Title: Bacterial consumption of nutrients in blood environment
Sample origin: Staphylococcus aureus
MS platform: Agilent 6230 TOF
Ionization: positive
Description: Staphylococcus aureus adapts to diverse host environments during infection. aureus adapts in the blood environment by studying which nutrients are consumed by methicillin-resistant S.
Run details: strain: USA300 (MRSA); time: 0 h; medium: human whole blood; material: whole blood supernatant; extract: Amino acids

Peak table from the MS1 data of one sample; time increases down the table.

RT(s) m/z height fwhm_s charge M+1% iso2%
313 304.163 1.4e4 13 - - -
313 480.243 1.2e4 8 - - -
313 608.360 9.1e3 10 - - -
314 590.403 3.8e4 16 - - -
314 493.282 3.1e4 11 1 37 -
314 739.517 2.2e4 7 - - -
314 498.249 2.1e4 19 - - -
314 527.164 2.0e4 10 - - -
314 314.231 2.0e4 7 - - -
314 193.086 1.8e4 6 - - -
314 751.569 1.2e4 12 - - -
314 1118.470 1.2e4 8 - - -
314 282.184 8.3e3 8 - - -
314 538.540 7.9e3 19 - - -
315 316.143 4.3e4 11 - - -
315 536.277 3.4e4 9 1 35 -
315 794.561 3.2e4 8 1 61 -
315 56.050 3.1e4 12 - - -
315 344.254 2.4e4 7 - - -
315 61.013 2.4e4 8 - - -
315 527.283 1.9e4 8 - - -
315 591.396 1.7e4 18 - - -
315 490.228 1.7e4 75 - - -
315 383.047 1.7e4 5 - - -
315 598.223 1.5e4 12 - - -
315 233.054 1.5e4 7 - - -
315 741.529 1.4e4 7 - - -
315 687.543 1.3e4 8 - - -
315 394.241 1.2e4 5 - - -
315 715.575 1.1e4 10 - - -
315 608.367 8.2e3 7 - - -
316 170.044 4.1e4 7 - - -
316 361.063 3.8e4 6 - - -
316 192.026 3.5e4 7 - - -
316 505.305 3.4e4 18 - - -
316 269.121 2.9e4 19 - - -
316 515.444 1.9e4 10 - - -
316 339.084 1.7e4 4 - - -
316 706.571 1.7e4 4 - - -
316 197.132 1.5e4 10 - - -
316 276.147 1.4e4 12 - - -
316 214.156 1.2e4 10 - - -
316 466.240 1.1e4 9 - - -
316 806.409 1.0e4 5 - - -
316 543.265 9.6e3 4 - - -
316 668.632 8.5e3 6 - - -
316 412.187 8.0e3 7 - - -
317 265.157 3.8e4 21 1 19 -
317 529.248 3.6e4 10 - - -
317 281.153 3.0e4 14 - - -
317 102.085 3.0e4 6 - - -
317 697.525 2.6e4 9 1 46 -
317 84.075 2.1e4 4 - - -
317 598.321 1.2e4 21 - - -
317 299.105 1.1e4 7 - - -
317 285.105 1.0e4 10 - - -
318 544.342 4.3e4 7 1 33 -
318 814.286 3.0e4 5 - - -
318 312.212 2.6e4 6 - - -
318 69.069 1.9e4 11 - - -
318 264.152 1.6e4 9 - - -
318 476.261 1.5e4 6 - - -
318 322.191 1.4e4 187 - - -
318 561.245 1.2e4 10 - - -
319 202.122 2.7e4 5 - - -
319 283.133 2.7e4 10 - - -
319 636.346 2.6e4 8 - - -
319 465.246 2.1e4 10 - - -
319 237.127 1.8e4 7 - - -
319 311.201 1.7e4 5 - - -
319 555.260 1.5e4 5 - - -
319 326.154 1.4e4 8 - - -
319 394.236 1.4e4 7 - - -
319 752.381 1.3e4 9 - - -
320 332.215 4.9e4 6 - - -
320 411.261 4.8e4 6 - - -
320 55.054 4.7e4 6 - - -
320 497.212 4.4e4 9 - - -
320 302.193 3.4e4 4 - - -
320 270.182 2.9e4 5 - - -
320 591.326 2.9e4 5 - - -
320 57.058 2.5e4 7 - - -
320 221.101 2.4e4 6 - - -
320 346.216 1.9e4 6 - - -
320 318.187 1.9e4 5 - - -
320 593.337 1.8e4 4 - - -
320 58.065 1.6e4 8 - - -
320 256.175 1.6e4 9 - - -
320 431.248 1.5e4 9 - - -
320 541.229 1.5e4 9 - - -
320 519.236 1.4e4 6 - - -
320 747.345 1.4e4 6 - - -
320 576.362 1.4e4 4 - - -
320 334.176 1.3e4 5 - - -
320 235.097 1.1e4 6 - - -
320 390.199 1.0e4 5 - - -
321 392.201 3.8e4 4 - - -
321 129.067 3.5e4 6 - - -
321 562.309 3.3e4 5 - - -
321 205.120 3.3e4 6 - - -
